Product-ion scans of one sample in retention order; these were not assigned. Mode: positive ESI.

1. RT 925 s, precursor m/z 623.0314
(331.9554,21)
(393.9737,29)
(413.9768,20)
(415.9733,20)
(455.9858,23)
(475.9946,27)
(477.9900,36)
(540.0074,73)
(558.0168,28)
(623.0312,100)

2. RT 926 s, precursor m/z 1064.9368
(1064.4351,95)
(1064.9363,100)

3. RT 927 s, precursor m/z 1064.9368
(1064.4335,91)
(1064.9355,100)

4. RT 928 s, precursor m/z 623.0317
(289.9427,21)
(331.9536,27)
(393.9709,34)
(413.9777,22)
(455.9875,24)
(475.9923,31)
(477.9891,46)
(540.0067,73)
(558.0128,26)
(623.0315,100)

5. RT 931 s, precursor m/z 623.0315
(331.9538,24)
(393.9719,42)
(413.9773,21)
(415.9752,17)
(455.9864,24)
(475.9967,28)
(477.9889,34)
(540.0079,71)
(558.0154,22)
(623.0325,100)

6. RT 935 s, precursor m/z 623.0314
(331.9550,28)
(393.9719,30)
(413.9773,24)
(415.9742,20)
(455.9880,19)
(475.9933,26)
(477.9908,40)
(540.0082,69)
(558.0183,25)
(623.0317,100)

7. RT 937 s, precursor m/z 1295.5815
(659.2875,100)
(660.2907,35)
(661.2938,7)
(977.4370,20)
(977.9379,21)
(978.4401,10)
(978.9406,5)
(1295.5853,60)

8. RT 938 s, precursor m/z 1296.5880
(659.2874,100)
(660.2907,37)
(661.2927,7)
(977.4357,16)
(977.9367,18)
(978.4391,11)
(1296.5863,52)

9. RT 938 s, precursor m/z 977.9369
(659.2870,100)
(660.2906,35)
(661.2939,8)
(977.9369,88)

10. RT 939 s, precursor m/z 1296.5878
(659.2869,100)
(660.2908,35)
(661.2931,8)
(977.4357,14)
(977.9365,16)
(978.4395,10)
(1296.5864,43)

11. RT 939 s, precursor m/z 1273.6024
(581.2432,14)
(582.2463,5)
(637.3055,100)
(638.3089,35)
(639.3127,6)
(1273.6029,55)

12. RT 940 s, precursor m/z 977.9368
(659.2866,100)
(660.2910,34)
(661.2943,7)
(974.9294,4)
(977.9360,83)

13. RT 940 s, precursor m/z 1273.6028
(581.2435,17)
(582.2457,5)
(637.3057,100)
(638.3090,32)
(639.3115,6)
(1273.6022,39)

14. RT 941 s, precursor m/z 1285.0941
(637.3054,100)
(638.3085,35)
(659.2863,83)
(660.2903,28)
(966.4439,16)
(966.9462,15)
(1273.6006,46)
(1274.6062,34)
(1275.6096,13)
(1285.0911,25)

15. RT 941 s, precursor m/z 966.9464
(581.2440,36)
(582.2491,10)
(637.3050,100)
(638.3094,35)
(639.3120,8)
(659.2877,88)
(660.2904,34)
(661.2918,9)
(966.9462,90)

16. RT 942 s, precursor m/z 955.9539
(581.2426,27)
(582.2462,9)
(637.3051,100)
(638.3088,39)
(639.3120,9)

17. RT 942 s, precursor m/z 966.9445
(581.2434,35)
(582.2488,10)
(637.3054,100)
(638.3086,32)
(639.3103,8)
(659.2871,86)
(660.2910,32)
(661.2911,6)
(966.9462,84)

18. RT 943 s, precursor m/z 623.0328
(331.9542,27)
(393.9705,46)
(413.9772,33)
(415.9730,24)
(455.9874,39)
(475.9935,37)
(477.9904,51)
(540.0061,77)
(558.0156,31)
(623.0327,100)

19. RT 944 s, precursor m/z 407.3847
(197.1756,4)
(250.1760,7)
(295.2592,16)
(351.3237,25)
(352.3251,6)
(407.3852,100)

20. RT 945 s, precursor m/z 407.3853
(81.0180,4)
(94.0253,4)
(221.1748,12)
(239.1978,3)
(250.1780,18)
(266.1735,5)
(295.2601,14)
(351.3235,30)
(352.3258,7)
(407.3854,100)

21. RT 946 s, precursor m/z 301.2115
(301.1410,27)
(301.2115,100)

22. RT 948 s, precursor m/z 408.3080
(81.0180,25)
(94.0257,23)
(221.1745,63)
(236.1620,16)
(250.1784,100)
(251.1819,17)
(266.1727,27)
(295.2607,42)
(351.3233,80)
(352.3248,14)

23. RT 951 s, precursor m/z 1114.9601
(1114.4607,82)
(1114.9617,100)

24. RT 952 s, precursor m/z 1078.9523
(1078.4500,97)
(1078.9525,100)
(1079.4520,64)

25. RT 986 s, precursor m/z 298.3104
(74.0593,18)
(298.3102,100)

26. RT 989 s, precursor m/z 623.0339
(331.9560,21)
(351.9592,17)
(393.9706,35)
(413.9737,19)
(455.9886,18)
(475.9933,32)
(477.9904,36)
(540.0082,69)
(558.0174,23)
(623.0314,100)

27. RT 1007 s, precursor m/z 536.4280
(277.2128,10)
(291.2276,8)
(324.2255,14)
(347.2904,9)
(415.3542,10)
(416.3602,9)
(419.3495,13)
(489.4275,32)
(490.4286,11)
(536.4269,100)

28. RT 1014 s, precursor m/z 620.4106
(477.9904,6)
(540.0081,13)
(558.0173,5)
(620.4089,100)

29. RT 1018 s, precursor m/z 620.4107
(312.3265,6)
(477.9892,6)
(540.0056,16)
(620.4081,100)

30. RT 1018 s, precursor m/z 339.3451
(74.0959,31)
(83.0855,40)
(142.1210,19)
(339.3452,100)

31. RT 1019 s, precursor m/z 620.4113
(477.9897,9)
(540.0064,25)
(620.4095,100)

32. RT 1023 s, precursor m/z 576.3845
(575.3580,4)
(576.3826,100)
(576.8833,66)

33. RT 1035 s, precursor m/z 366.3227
(198.1345,4)
(254.1978,17)
(310.2598,34)
(311.2618,6)
(366.3224,100)

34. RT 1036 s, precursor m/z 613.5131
(329.2426,100)
(330.2465,19)

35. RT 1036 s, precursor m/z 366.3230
(198.1358,4)
(254.1966,18)
(310.2598,31)
(311.2622,8)
(366.3229,100)

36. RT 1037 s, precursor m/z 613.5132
(329.2427,100)
(330.2460,17)

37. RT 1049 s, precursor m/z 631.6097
(320.2929,27)
(321.2955,4)
(334.3076,100)
(335.3112,22)

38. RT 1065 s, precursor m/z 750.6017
(301.1410,13)
(413.2660,100)
(414.2689,22)

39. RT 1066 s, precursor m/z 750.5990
(301.1402,13)
(413.2658,100)
(414.2693,24)

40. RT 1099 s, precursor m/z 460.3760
(217.1040,7)
(261.1302,5)
(294.2790,5)
(340.3569,100)
(341.3603,25)
(349.1820,5)
(362.3389,18)
(363.3425,5)
(374.3416,6)
(396.3228,5)

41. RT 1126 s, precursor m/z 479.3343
(223.0966,7)
(479.3336,100)

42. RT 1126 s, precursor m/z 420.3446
(114.0919,4)
(122.0573,16)
(149.0227,17)
(420.3448,100)

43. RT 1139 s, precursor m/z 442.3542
(91.0538,100)
(92.0576,7)
(350.2922,10)
(442.3534,47)

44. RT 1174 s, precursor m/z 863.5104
(281.0982,8)
(295.1120,6)
(323.1468,10)
(367.1349,4)
(409.1822,18)
(495.2213,9)
(563.3535,6)
(581.2553,7)
(863.5090,100)

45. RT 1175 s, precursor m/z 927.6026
(645.3422,4)
(924.5373,4)
(925.5359,4)
(927.5991,100)

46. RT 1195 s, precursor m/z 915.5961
(645.3466,5)
(915.5990,100)

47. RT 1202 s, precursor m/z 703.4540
(226.9516,4)
(703.4515,100)

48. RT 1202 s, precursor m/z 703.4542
(226.9496,3)
(703.4522,100)

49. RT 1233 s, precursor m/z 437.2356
(351.3232,5)
(407.3876,9)
(435.3788,11)
(437.2358,100)

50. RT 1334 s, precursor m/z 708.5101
(439.2029,23)
(495.2670,86)
(496.2701,28)
(551.3286,40)
(663.4517,69)
(664.4565,28)
(706.1475,19)
(706.4793,21)
(706.8161,16)
(708.5096,100)

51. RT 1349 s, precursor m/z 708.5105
(439.2039,27)
(440.2066,9)
(495.2662,99)
(496.2693,27)
(551.3281,53)
(552.3333,17)
(607.3922,17)
(663.4530,73)
(664.4569,26)
(708.5106,100)

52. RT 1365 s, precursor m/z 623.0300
(393.9701,41)
(415.9707,37)
(477.9884,47)
(540.0056,100)
(623.0318,85)

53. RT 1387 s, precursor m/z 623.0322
(331.9540,28)
(393.9709,41)
(413.9767,24)
(415.9717,21)
(455.9890,31)
(475.9941,34)
(477.9911,41)
(540.0068,73)
(558.0164,31)
(623.0318,100)

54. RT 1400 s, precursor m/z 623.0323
(289.9438,27)
(331.9537,32)
(393.9716,48)
(413.9768,30)
(455.9886,37)
(475.9944,37)
(477.9885,55)
(540.0071,88)
(558.0168,30)
(623.0314,100)

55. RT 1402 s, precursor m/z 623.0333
(331.9534,34)
(393.9710,55)
(413.9774,27)
(415.9724,26)
(455.9880,35)
(475.9932,37)
(477.9896,59)
(540.0064,100)
(558.0176,38)
(623.0316,82)

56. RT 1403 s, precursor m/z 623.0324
(331.9549,38)
(393.9714,49)
(413.9774,33)
(415.9724,24)
(455.9879,34)
(475.9946,39)
(477.9898,46)
(540.0070,85)
(558.0167,34)
(623.0319,100)

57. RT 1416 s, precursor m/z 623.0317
(331.9541,36)
(393.9711,55)
(413.9786,31)
(415.9729,24)
(455.9885,34)
(475.9942,33)
(477.9893,51)
(540.0067,87)
(558.0178,29)
(623.0316,100)

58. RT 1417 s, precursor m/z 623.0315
(331.9545,34)
(393.9716,55)
(413.9756,30)
(415.9719,26)
(455.9879,31)
(475.9945,35)
(477.9900,50)
(540.0063,86)
(558.0178,29)
(623.0314,100)

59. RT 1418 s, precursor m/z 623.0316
(331.9543,19)
(393.9716,31)
(413.9779,21)
(415.9737,16)
(455.9899,23)
(475.9943,23)
(477.9895,34)
(540.0068,64)
(558.0175,24)
(623.0312,100)

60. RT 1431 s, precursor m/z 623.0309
(331.9542,40)
(393.9704,57)
(413.9772,29)
(415.9730,31)
(455.9878,32)
(475.9947,44)
(477.9889,50)
(540.0055,97)
(558.0153,34)
(623.0315,100)

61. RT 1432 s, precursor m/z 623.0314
(331.9538,33)
(393.9715,49)
(413.9760,32)
(415.9728,31)
(455.9874,36)
(475.9950,35)
(477.9898,55)
(540.0063,93)
(558.0165,32)
(623.0317,100)

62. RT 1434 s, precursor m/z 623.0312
(331.9539,28)
(393.9714,52)
(413.9779,31)
(415.9724,26)
(455.9877,35)
(475.9942,38)
(477.9904,54)
(540.0072,87)
(558.0181,38)
(623.0323,100)

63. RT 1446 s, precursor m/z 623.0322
(331.9539,34)
(351.9604,23)
(393.9717,51)
(413.9774,33)
(455.9878,29)
(475.9944,42)
(477.9902,47)
(540.0063,94)
(558.0171,31)
(623.0314,100)

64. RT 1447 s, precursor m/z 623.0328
(331.9538,26)
(351.9597,20)
(393.9707,46)
(413.9760,22)
(455.9879,29)
(475.9929,27)
(477.9902,47)
(540.0074,77)
(558.0182,32)
(623.0317,100)

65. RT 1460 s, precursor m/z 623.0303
(331.9536,35)
(351.9596,22)
(393.9709,40)
(413.9756,26)
(455.9884,25)
(475.9924,31)
(477.9888,43)
(540.0067,73)
(558.0174,27)
(623.0314,100)

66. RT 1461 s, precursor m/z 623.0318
(289.9450,22)
(331.9543,23)
(393.9718,44)
(415.9725,24)
(455.9888,33)
(475.9947,34)
(477.9904,44)
(540.0063,83)
(558.0175,41)
(623.0325,100)

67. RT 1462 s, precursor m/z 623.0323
(331.9527,25)
(393.9708,41)
(413.9770,28)
(415.9724,21)
(455.9882,32)
(475.9942,31)
(477.9898,39)
(540.0051,81)
(558.0168,23)
(623.0324,100)

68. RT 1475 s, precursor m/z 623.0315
(331.9537,39)
(351.9591,27)
(393.9713,47)
(413.9772,32)
(455.9873,32)
(475.9956,41)
(477.9907,59)
(540.0071,99)
(558.0173,39)
(623.0310,100)

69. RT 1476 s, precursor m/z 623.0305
(331.9539,40)
(351.9604,33)
(393.9711,55)
(413.9770,32)
(455.9899,40)
(475.9944,51)
(477.9905,59)
(540.0065,100)
(558.0157,41)
(623.0321,95)

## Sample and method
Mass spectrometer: impact II
Run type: blank
Method: positive mode, impact II
Project: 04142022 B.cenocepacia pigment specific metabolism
